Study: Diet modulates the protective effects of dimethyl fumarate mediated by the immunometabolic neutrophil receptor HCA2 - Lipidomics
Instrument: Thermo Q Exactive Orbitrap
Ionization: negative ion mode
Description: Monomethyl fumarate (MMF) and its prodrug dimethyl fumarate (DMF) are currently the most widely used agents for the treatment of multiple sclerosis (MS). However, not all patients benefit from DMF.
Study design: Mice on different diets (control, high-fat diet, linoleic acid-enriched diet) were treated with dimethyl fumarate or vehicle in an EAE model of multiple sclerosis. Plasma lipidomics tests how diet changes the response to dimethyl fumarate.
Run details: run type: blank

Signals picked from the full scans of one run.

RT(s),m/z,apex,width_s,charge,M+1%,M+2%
1936,760.779,2.5e4,29,-,-,-
1936,828.848,2.2e4,8,-,-,-
1936,908.779,2.2e4,59,-,-,-
1936,851.824,2.0e4,12,-,-,-
1936,1239.020,1.9e4,9,-,-,-
1936,297.153,1.9e4,43,-,-,-
1936,812.567,1.8e4,15,-,-,-
1937,1038.325,2.4e4,5,-,-,-
1937,783.836,2.1e4,15,-,-,-
1937,836.888,2.1e4,15,-,-,-
1937,671.882,1.7e4,8,-,-,-
1937,1099.302,1.5e4,8,-,-,-
1938,1364.792,2.6e4,66,-,-,-
1938,1361.176,2.3e4,16,-,-,-
1938,1032.812,2.2e4,20,-,-,-
1938,992.774,2.0e4,27,-,-,-
1938,740.848,1.8e4,24,-,-,-
1938,993.807,1.7e4,13,-,-,-
1938,828.767,1.6e4,9,-,-,-
1940,757.508,2.6e4,22,-,-,-
1940,793.838,2.5e4,23,-,-,-
1940,1098.805,2.4e4,16,-,-,-
1940,1163.804,2.4e4,31,-,-,-
1940,924.787,2.4e4,58,-,-,-
1940,919.811,2.3e4,12,-,-,-
1940,970.828,2.3e4,25,-,-,-
1940,818.832,1.8e4,32,-,-,-
1940,778.494,1.8e4,15,-,-,-
1940,1267.054,1.7e4,11,-,-,-
1940,719.483,1.6e4,13,-,-,-
1940,986.879,1.6e4,9,-,-,-
1940,379.156,1.6e4,14,-,-,-
1941,889.602,2.1e4,11,-,-,-
1941,572.852,2.0e4,26,-,-,-
1941,970.339,1.9e4,11,-,-,-
1941,1334.145,1.9e4,11,-,-,-
1941,808.881,1.7e4,12,-,-,-
1941,966.740,1.6e4,20,-,-,-
1941,788.811,1.6e4,12,-,-,-
1941,448.873,1.5e4,26,-,-,-
1941,639.859,1.4e4,10,-,-,-
1942,668.842,2.6e4,59,-,-,-
1942,1071.822,2.5e4,45,2,74,-
1942,848.865,2.5e4,20,-,-,-
1942,910.677,2.3e4,21,-,-,-
1942,1098.866,2.3e4,11,-,-,-
1942,991.809,2.1e4,12,-,-,-
1942,902.351,1.9e4,11,-,-,-
1942,731.835,1.6e4,7,-,-,-
1942,970.885,1.6e4,14,-,-,-
1944,855.834,2.5e4,28,-,-,-
1944,937.838,1.9e4,17,-,-,-
1947,1408.734,2.6e4,11,-,-,-
1947,566.901,2.4e4,15,-,-,-
1947,935.799,2.4e4,12,-,-,-
1947,652.837,2.3e4,12,-,-,-
1947,774.371,1.6e4,13,-,-,-
1948,528.816,2.3e4,32,-,-,-
1948,1265.983,2.0e4,11,-,-,-
1948,718.764,1.5e4,12,-,-,-
1949,964.823,2.8e4,41,-,-,-
1949,760.862,2.4e4,23,-,-,-
1949,900.648,2.4e4,31,-,-,-
1949,719.483,2.3e4,11,-,-,-
1949,840.790,1.9e4,19,-,-,-
1949,896.756,1.7e4,9,-,-,-
1949,840.634,1.5e4,13,-,-,-
1950,1139.806,2.2e4,9,-,-,-
1950,718.445,2.2e4,35,-,-,-
1950,828.849,1.9e4,6,-,-,-
1950,925.821,1.9e4,15,-,-,-
1950,802.573,1.6e4,5,-,-,-
1952,783.836,2.4e4,38,-,-,-
1952,393.172,1.8e4,13,-,-,-
1952,634.117,1.6e4,9,-,-,-
1952,1109.026,1.6e4,19,-,-,-
1952,702.105,1.5e4,15,-,-,-
1953,1119.764,1.8e4,16,-,-,-
1953,519.149,1.8e4,19,-,-,-
1953,633.824,1.6e4,8,-,-,-
1953,801.862,1.6e4,16,-,-,-
1954,1030.820,2.4e4,15,-,-,-
1954,1070.794,2.0e4,10,-,-,-
1954,804.816,1.8e4,18,-,-,-
1954,1036.814,1.7e4,15,-,-,-
1954,834.364,1.4e4,13,-,-,-
1956,453.927,2.1e4,129,-,-,-
1956,672.860,2.1e4,23,-,-,-
1956,1008.782,1.9e4,16,-,-,-
1956,1218.783,1.8e4,9,-,-,-
1957,569.854,2.2e4,28,-,-,-
1957,516.796,2.0e4,15,-,-,-
1957,465.787,1.6e4,19,-,-,-
1957,741.732,1.5e4,11,-,-,-
1959,740.894,2.1e4,34,-,-,-
1959,812.567,2.0e4,26,-,-,-
1959,956.710,1.6e4,11,-,-,-
1959,371.901,1.4e4,7,-,-,-
1960,929.336,2.6e4,19,-,-,-
1960,742.874,2.5e4,35,-,-,-
1960,1310.758,1.9e4,15,-,-,-
1960,774.543,1.8e4,30,-,-,-
1960,353.201,1.8e4,20,-,-,-
1960,872.804,1.8e4,11,-,-,-
1960,595.860,1.7e4,14,-,-,-
1960,828.766,1.5e4,8,-,-,-
1961,1127.900,2.3e4,182,-,-,-
1963,663.848,2.7e4,31,-,-,-
1963,991.809,2.5e4,15,-,-,-
1963,1038.816,2.4e4,36,-,-,-
1963,1099.302,2.2e4,10,-,-,-
1963,928.679,2.1e4,16,-,-,-
1963,860.567,1.9e4,28,-,-,-
1963,740.849,1.9e4,12,-,-,-
1964,1194.995,2.7e4,56,-,-,-
1964,673.449,2.6e4,78,-,-,-
1964,1212.993,2.6e4,10,-,-,-
1964,919.811,2.5e4,24,-,-,-
1964,757.543,2.5e4,150,-,-,-
1964,876.866,2.3e4,11,-,-,-
1964,1223.026,2.3e4,24,-,-,-
1964,1239.021,2.2e4,27,-,-,-
1964,744.493,2.2e4,17,-,-,-
1964,966.740,2.1e4,17,-,-,-
1964,959.710,2.0e4,10,-,-,-
1964,452.114,2.0e4,12,-,-,-
1964,788.812,1.7e4,28,-,-,-
1964,662.382,1.7e4,19,-,-,-
1964,935.798,1.6e4,11,-,-,-
1964,692.874,1.5e4,12,-,-,-
1965,1182.960,2.8e4,142,-,-,-
1965,900.839,2.5e4,22,-,-,-
1965,1082.811,2.3e4,8,-,-,-
1967,1163.805,2.6e4,51,-,-,-
1967,886.821,2.4e4,42,-,-,-
1967,1211.995,2.1e4,32,-,-,-
1967,672.907,1.9e4,72,-,-,-
1967,647.861,1.7e4,11,-,-,-
1967,718.764,1.7e4,14,-,-,-
1968,1274.754,1.7e4,11,-,-,-
1970,651.366,2.2e4,28,-,-,-
1970,970.830,2.0e4,17,-,-,-
1970,837.751,1.5e4,10,-,-,-
1971,688.741,2.6e4,101,-,-,-
1971,572.852,2.2e4,8,-,-,-
1971,669.369,2.1e4,10,-,-,-
1971,380.885,2.1e4,12,-,-,-
1971,652.837,2.0e4,8,-,-,-
1971,938.708,1.9e4,15,-,-,-
1971,516.796,1.9e4,14,-,-,-
1971,565.800,1.9e4,15,-,-,-
1971,891.724,1.7e4,10,-,-,-
1971,448.873,1.7e4,9,-,-,-
1971,636.760,1.6e4,9,-,-,-
1972,579.873,1.6e4,37,-,-,-
1974,1032.814,2.1e4,15,-,-,-
1974,787.848,2.1e4,16,-,-,-
1974,778.493,2.0e4,14,-,-,-
1974,739.866,1.5e4,11,-,-,-
1974,802.574,1.5e4,12,-,-,-
1975,1070.795,2.0e4,13,-,-,-
1975,750.845,1.9e4,54,-,-,-
1975,1250.705,1.5e4,5,-,-,-
1976,1554.734,2.5e4,13,-,-,-
1977,719.860,2.5e4,44,-,-,-
1977,991.811,2.4e4,32,-,-,-
1977,760.779,2.1e4,67,-,-,-
1977,1150.796,2.0e4,16,-,-,-
1977,1432.776,1.9e4,31,-,-,-
1977,1184.959,1.9e4,21,-,-,-
1977,1405.745,1.9e4,16,-,-,-
1977,701.776,1.8e4,14,-,-,-
1977,940.793,1.8e4,10,-,-,-
1977,902.350,1.7e4,13,-,-,-
1979,896.836,2.7e4,13,-,-,-
1979,818.833,2.7e4,35,-,-,-
1979,808.880,1.9e4,24,-,-,-
1979,1333.145,1.7e4,19,-,-,-
1980,957.816,2.5e4,17,-,-,-
1980,760.861,2.5e4,12,-,-,-
1980,919.081,2.5e4,129,-,-,-
1980,900.648,2.5e4,44,-,-,-
1980,986.879,2.3e4,8,-,-,-
1980,838.080,2.0e4,21,-,-,-
1980,1112.822,1.9e4,12,-,-,-
1980,840.791,1.9e4,22,-,-,-
1980,311.202,1.8e4,20,-,-,-
1980,937.838,1.8e4,17,-,-,-
1980,796.932,1.8e4,9,-,-,-
1980,740.849,1.7e4,7,-,-,-
1980,353.200,1.6e4,8,-,-,-
1980,1173.803,1.5e4,12,-,-,-
1981,1540.721,2.4e4,25,-,-,-
1981,435.894,2.1e4,29,-,-,-
1981,614.870,1.8e4,8,-,-,-
1981,1251.054,1.8e4,7,-,-,-
1983,1306.114,2.8e4,29,-,-,-
1983,1202.784,2.2e4,8,-,-,-
1983,647.861,1.9e4,9,-,-,-
1983,699.480,1.8e4,9,-,-,-
1983,746.476,1.5e4,16,-,-,-
1984,1182.722,2.4e4,82,-,-,-
1984,1337.759,2.3e4,26,-,-,-
1984,604.919,2.2e4,23,-,-,-
1984,473.091,2.1e4,27,-,-,-
1984,744.493,2.0e4,13,-,-,-
1984,719.483,1.9e4,16,-,-,-
1984,873.619,1.5e4,12,-,-,-
1985,704.816,2.8e4,161,-,-,-
1985,1105.813,2.7e4,46,-,-,-
1985,1231.791,2.3e4,40,-,-,-
1985,704.897,1.9e4,19,-,-,-
1985,498.142,1.5e4,12,-,-,-
1985,379.156,1.5e4,32,-,-,-
1985,902.896,1.4e4,13,-,-,-
1985,783.105,1.4e4,12,-,-,-
1987,787.847,2.8e4,68,-,-,-
1987,724.429,2.6e4,335,-,-,-
1987,519.150,2.0e4,33,-,-,-
1987,944.663,1.7e4,13,-,-,-
1987,840.636,1.7e4,11,-,-,-
1988,646.941,2.1e4,13,-,-,-
1988,604.872,1.9e4,32,-,-,-
1988,763.492,1.8e4,29,-,-,-
1989,1476.720,2.7e4,9,-,-,-
1989,916.630,2.5e4,99,-,-,-
1989,662.382,2.3e4,23,-,-,-
1989,923.824,2.3e4,39,-,-,-
1989,1138.929,2.1e4,13,-,-,-
1989,1265.982,2.1e4,18,-,-,-
1989,651.366,2.0e4,11,-,-,-
1989,837.751,1.7e4,8,-,-,-
1991,599.881,2.1e4,38,-,-,-
1991,367.907,1.4e4,9,-,-,-
1992,650.776,2.5e4,31,-,-,-
1992,1138.784,2.4e4,12,-,-,-
1992,891.723,1.6e4,27,-,-,-
1993,970.829,2.4e4,12,-,-,-
1993,516.796,1.7e4,15,-,-,-
1993,809.720,1.7e4,12,-,-,-
1995,452.151,2.5e4,316,-,-,-
1995,1334.148,2.0e4,11,-,-,-
1995,889.828,1.5e4,12,-,-,-
1995,970.885,1.5e4,8,-,-,-
1996,1095.818,2.7e4,135,-,-,-
1996,954.807,1.9e4,37,-,-,-
1996,634.889,1.7e4,12,-,-,-
1996,860.567,1.7e4,19,-,-,-
1996,886.822,1.7e4,11,-,-,-
1997,702.877,2.4e4,9,-,-,-
1997,1364.790,1.9e4,31,-,-,-
1997,780.877,1.6e4,23,-,-,-
1999,1283.787,2.6e4,30,-,-,-
1999,672.907,2.3e4,38,-,-,-
1999,944.854,2.2e4,25,-,-,-
1999,650.869,1.7e4,8,-,-,-
1999,582.788,1.5e4,11,-,-,-
2000,1608.703,2.3e4,11,-,-,-
2001,855.834,2.7e4,32,-,-,-
2001,1202.786,2.4e4,18,-,-,-
2001,760.861,2.3e4,23,-,-,-
2001,1128.896,2.3e4,36,-,-,-
2001,430.067,2.2e4,17,-,-,-
2001,828.850,2.1e4,8,-,-,-
2001,821.498,2.0e4,22,3,115,-
2001,692.448,2.0e4,17,-,-,-
2001,848.865,1.8e4,21,-,-,-
2001,956.711,1.7e4,12,-,-,-
2001,633.789,1.7e4,16,-,-,-
2003,1223.025,2.8e4,39,-,-,-
2003,772.803,2.8e4,24,-,-,-
2003,1211.993,2.6e4,16,-,-,-
2003,729.476,2.5e4,55,-,-,-
2003,326.188,2.4e4,320,-,-,-
2003,838.080,1.9e4,19,-,-,-
2003,380.885,1.7e4,19,-,-,-
2003,437.114,1.6e4,7,-,-,-
2004,740.894,2.3e4,25,-,-,-
2004,1462.705,2.0e4,19,-,-,-
2004,1109.896,2.0e4,7,-,-,-
2004,987.068,2.0e4,8,-,-,-
2004,883.648,1.9e4,28,-,-,-
2004,1166.964,1.8e4,5,-,-,-
2005,896.837,2.2e4,21,-,-,-
2005,800.369,1.9e4,16,-,-,-
2005,827.353,1.8e4,17,-,-,-
2007,845.588,2.7e4,147,-,-,-
2007,469.781,2.4e4,72,-,-,-
2007,297.153,2.3e4,101,-,-,-
2007,528.816,2.3e4,46,-,-,-
2007,818.553,2.3e4,86,-,-,-
2007,742.875,2.3e4,44,-,-,-
2007,1240.024,2.0e4,24,-,-,-
2007,971.835,1.9e4,11,-,-,-
2008,715.849,2.7e4,53,-,-,-
2008,1365.975,2.0e4,11,-,-,-
2008,565.801,1.7e4,26,-,-,-
2008,940.791,1.6e4,13,-,-,-
2008,933.826,1.6e4,13,-,-,-
2010,1061.795,1.7e4,11,-,-,-
2010,834.909,1.6e4,23,-,-,-
2011,736.830,2.4e4,70,-,-,-
2011,647.861,1.8e4,11,-,-,-
2011,696.877,1.6e4,17,-,-,-
2011,1025.855,1.5e4,17,-,-,-
2012,924.787,2.3e4,9,-,-,-
2012,569.854,2.3e4,29,-,-,-
2012,702.877,2.2e4,12,-,-,-
2012,516.796,2.2e4,7,-,-,-
2012,439.889,2.1e4,20,-,-,-
2012,652.837,2.1e4,14,-,-,-
2012,719.483,1.9e4,16,-,-,-
2012,806.526,1.4e4,8,-,-,-
2012,511.803,1.4e4,11,-,-,-
2013,976.766,1.9e4,41,-,-,-
2013,646.941,1.9e4,6,-,-,-
2013,353.201,1.7e4,20,-,-,-
2015,1364.791,2.8e4,68,-,-,-
2015,1082.811,2.3e4,24,-,-,-
2015,808.836,2.0e4,29,-,-,-
2015,970.336,1.8e4,8,-,-,-
2015,872.804,1.5e4,12,-,-,-
2016,656.716,2.2e4,59,-,-,-
2016,572.852,2.1e4,56,-,-,-
2017,1333.142,2.1e4,21,-,-,-
2017,840.791,1.8e4,23,-,-,-
2017,821.498,1.6e4,24,-,-,-
2020,1285.765,2.3e4,8,-,-,-
2020,719.860,2.2e4,28,-,-,-
2020,987.796,2.2e4,8,-,-,-
2020,1418.240,2.0e4,14,-,-,-
2020,964.742,1.8e4,21,-,-,-
2020,1138.929,1.8e4,15,-,-,-
2020,1419.763,1.7e4,19,-,-,-
2020,465.787,1.6e4,10,-,-,-
2020,812.567,1.6e4,11,-,-,-
2021,1173.799,2.5e4,27,-,-,-
2021,1194.994,2.4e4,38,-,-,-
2021,1150.799,2.4e4,18,-,-,-
2021,919.812,2.1e4,10,-,-,-
2021,986.879,2.1e4,7,-,-,-
2021,744.493,1.9e4,15,-,-,-
2021,674.886,1.5e4,23,-,-,-
2023,700.912,2.8e4,207,-,-,-
2023,936.342,2.5e4,16,-,-,-
2023,1138.783,2.4e4,24,-,-,-
2023,1156.926,2.4e4,42,-,-,-
2023,669.368,2.3e4,12,-,-,-
2023,772.804,2.3e4,7,-,-,-
2023,1265.983,2.1e4,34,-,-,-
2023,672.860,2.1e4,60,-,-,-
2023,1267.053,1.9e4,18,-,-,-
2023,821.841,1.8e4,13,-,-,-
2023,379.156,1.7e4,23,-,-,-
2023,780.879,1.6e4,12,-,-,-
2023,938.707,1.5e4,16,-,-,-
2024,1014.824,2.6e4,90,-,-,-
2024,1362.177,2.4e4,16,-,-,-
2024,860.566,2.3e4,15,-,-,-
2024,828.849,2.3e4,69,-,-,-
2024,1241.782,2.2e4,11,-,-,-
2024,923.824,2.2e4,19,-,-,-
2024,1462.703,2.1e4,7,-,-,-
2024,900.648,2.0e4,16,-,-,-
2024,1306.113,2.0e4,6,-,-,-
2024,1163.803,1.9e4,7,-,-,-
2024,806.526,1.9e4,11,-,-,-
2024,937.837,1.9e4,8,-,-,-
2024,724.840,1.8e4,16,-,-,-
2026,1408.735,2.4e4,35,-,-,-
2026,1133.298,2.3e4,22,-,-,-
2026,855.617,2.0e4,15,-,-,-
2026,1338.757,2.0e4,19,-,-,-
2027,579.873,2.2e4,125,-,-,-
2027,916.853,2.1e4,17,-,-,-
2027,1432.781,1.8e4,8,-,-,-
2028,1038.323,2.6e4,12,-,-,-
2028,750.845,2.4e4,58,-,-,-
2028,851.822,1.6e4,8,-,-,-
2030,987.068,1.8e4,20,-,-,-
2030,991.810,1.8e4,20,-,-,-
2031,908.860,2.6e4,48,-,-,-
2031,788.813,2.2e4,15,-,-,-
2031,838.081,2.1e4,12,-,-,-
2031,265.148,1.6e4,12,-,-,-
2032,1217.778,2.5e4,50,-,-,-
2034,691.452,2.7e4,79,-,-,-
2034,1210.991,2.6e4,115,-,-,-
2034,896.837,2.6e4,26,-,-,-
2034,840.791,2.4e4,15,-,-,-
2034,1182.721,2.2e4,26,-,-,-
2034,571.869,1.8e4,11,-,-,-
2034,944.661,1.6e4,8,-,-,-
2035,380.922,2.3e4,16,-,-,-
2035,1051.777,2.3e4,21,-,-,-
2035,380.885,1.9e4,7,-,-,-
2035,715.849,1.7e4,19,-,-,-
2035,516.796,1.6e4,21,-,-,-
2035,840.635,1.6e4,8,-,-,-
2036,848.866,2.0e4,9,-,-,-
